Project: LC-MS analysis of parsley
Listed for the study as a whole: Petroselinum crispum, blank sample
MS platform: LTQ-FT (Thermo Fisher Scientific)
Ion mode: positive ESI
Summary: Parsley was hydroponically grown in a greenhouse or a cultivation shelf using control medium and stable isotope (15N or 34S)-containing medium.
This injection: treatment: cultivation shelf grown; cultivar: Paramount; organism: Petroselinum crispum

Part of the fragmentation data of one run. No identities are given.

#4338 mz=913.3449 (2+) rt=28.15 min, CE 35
350.2340:69 359.3513:66 523.6114:55 564.4263:100 691.3405:71 709.5008:24 733.4658:16 781.5049:63 894.3683:52 1467.9205:67

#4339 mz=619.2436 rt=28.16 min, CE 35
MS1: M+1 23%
272.2194:27 295.0473:12 358.3585:18 387.2545:27 393.1432:12 397.2194:15 402.6605:16 415.0961:26 418.2336:13 427.2360:17 441.2552:17 442.8033:14 457.0284:30 463.2949:25 464.3378:18 468.0862:33 472.5352:18 485.4469:46 486.2501:20 489.2926:24 503.5936:31 504.6859:43 506.0737:12 519.1707:35 533.1050:71 545.8342:26 547.4108:22 552.6461:17 558.1647:78 575.5822:42 583.1534:32 589.0501:50 595.4357:34 601.0191:100 606.7193:41 609.6431:53

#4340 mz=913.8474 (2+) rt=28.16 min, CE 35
333.0917:21 419.0484:20 535.4026:20 610.7685:17 642.7150:29 663.8625:42 689.9730:19 704.0323:37 726.4097:47 734.3738:28 735.4952:100 747.3654:20 748.2845:18 749.4064:19 760.1757:32 782.9380:20 792.8613:52 832.8122:24 840.1537:44 850.1305:67 887.9717:33 895.4415:38 896.3535:16 897.6786:36 979.5596:21 1169.7229:22 1326.7147:17 1397.7509:22 1470.1803:22 1547.6039:19 1552.7129:21 1566.5812:17 1598.8939:23 1663.5563:22 1679.3417:26 1699.8126:34

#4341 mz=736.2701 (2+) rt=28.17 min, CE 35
276.9134:6 331.0567:5 351.9349:24 382.3816:10 406.0591:7 408.9938:8 418.0036:8 486.4160:13 492.9444:12 514.3466:3 515.3469:3 541.1358:6 549.1943:5 556.1484:9 558.5033:20 559.1229:100 635.8709:9 692.5154:18 718.4844:18 763.0781:13 1105.7817:3 1231.9529:3

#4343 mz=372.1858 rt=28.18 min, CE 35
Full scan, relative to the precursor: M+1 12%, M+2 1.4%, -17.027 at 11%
114.8424:5 132.9929:2 162.9252:2 192.8810:7 222.9290:22 258.1509:6 258.9099:22 294.8851:100 353.7406:8 354.7174:53

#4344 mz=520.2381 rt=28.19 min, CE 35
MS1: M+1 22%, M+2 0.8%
166.0119:100 298.2322:6

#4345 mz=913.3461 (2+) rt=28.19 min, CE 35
347.0208:30 359.0543:28 409.0000:36 684.6706:22 781.2812:18 848.4026:100 877.2300:23 888.1100:24 895.6451:18 896.9896:39

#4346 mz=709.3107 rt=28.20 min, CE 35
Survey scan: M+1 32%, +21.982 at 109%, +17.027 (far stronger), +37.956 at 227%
379.1987:19 384.2004:44 455.0863:15 562.3030:46 577.1199:9 584.0516:16 636.8265:100 638.7046:33 691.8972:19

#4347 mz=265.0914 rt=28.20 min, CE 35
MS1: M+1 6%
114.9989:3 117.0430:2 133.0379:3 144.9294:8 148.9791:3 161.1498:2 172.9494:2 174.8597:2 210.9559:3 229.0089:100 246.9649:51 248.1643:2

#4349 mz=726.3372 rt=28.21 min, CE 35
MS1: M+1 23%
327.2922:61 374.9415:59 381.7999:68 678.6851:24 690.3682:44 708.1968:100 713.1415:65

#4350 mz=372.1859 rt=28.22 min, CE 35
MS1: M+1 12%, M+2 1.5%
114.9271:6 132.9519:3 149.9259:3 162.9461:4 192.9312:8 222.2435:3 222.8876:26 240.1364:3 240.9474:3 258.0664:9 258.8467:32 276.7876:2 294.9987:100 353.8725:9 354.7516:68

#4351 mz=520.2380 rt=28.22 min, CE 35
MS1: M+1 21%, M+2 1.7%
166.0452:100 298.2094:7
